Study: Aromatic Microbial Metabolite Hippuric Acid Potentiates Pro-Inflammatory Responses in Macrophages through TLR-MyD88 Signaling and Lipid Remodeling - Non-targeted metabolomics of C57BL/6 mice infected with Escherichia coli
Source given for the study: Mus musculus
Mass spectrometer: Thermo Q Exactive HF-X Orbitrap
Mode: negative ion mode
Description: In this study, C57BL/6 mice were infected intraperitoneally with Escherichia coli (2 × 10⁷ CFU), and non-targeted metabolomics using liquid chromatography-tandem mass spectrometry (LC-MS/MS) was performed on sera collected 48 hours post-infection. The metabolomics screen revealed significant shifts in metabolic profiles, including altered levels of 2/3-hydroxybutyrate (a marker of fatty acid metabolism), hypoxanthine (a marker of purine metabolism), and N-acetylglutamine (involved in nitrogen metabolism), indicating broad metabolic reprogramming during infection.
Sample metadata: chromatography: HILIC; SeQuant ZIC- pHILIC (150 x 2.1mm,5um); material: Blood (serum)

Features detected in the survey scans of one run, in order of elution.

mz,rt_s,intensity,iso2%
129.0921,1098,2.4e6,-
388.8679,1099,1.9e5,-
157.1233,1101,4.7e6,-
86.9747,1101,1.9e6,-
726.7934,1101,2.9e5,-
143.1077,1103,4.5e6,-
174.9524,1104,5.1e5,-
461.8664,1104,1.1e5,-
101.0607,1106,4.8e6,-
84.0091,1106,2.1e6,-
91.9314,1106,1.2e5,-
94.9806,1107,5.0e6,-
234.9359,1107,1.4e6,-
174.9524,1107,5.9e5,-
358.9067,1107,2.8e5,-
174.9382,1107,2.3e5,-
86.9747,1108,1.9e6,-
350.9076,1108,1.2e5,-
549.8544,1108,9.5e4,-
78.9590,1109,1.1e6,-
452.8440,1109,9.8e4,-
92.9290,1109,9.7e4,-
87.0451,1110,3.6e6,-
174.9698,1110,1.2e5,-
157.1233,1111,4.9e6,-
93.0013,1111,9.8e5,-
174.9524,1111,5.3e5,-
174.9433,1112,1.1e5,-
143.1076,1115,4.4e6,-
129.0920,1116,2.1e6,-
249.8848,1116,2.6e5,-
87.0451,1117,3.5e6,-
138.0196,1118,5.3e6,-
93.0345,1118,4.6e6,-
121.0294,1118,4.0e6,-
234.9359,1118,1.5e6,-
94.9929,1118,1.1e6,-
78.9587,1118,8.7e5,-
248.8870,1118,2.5e5,-
408.8360,1118,1.1e5,-
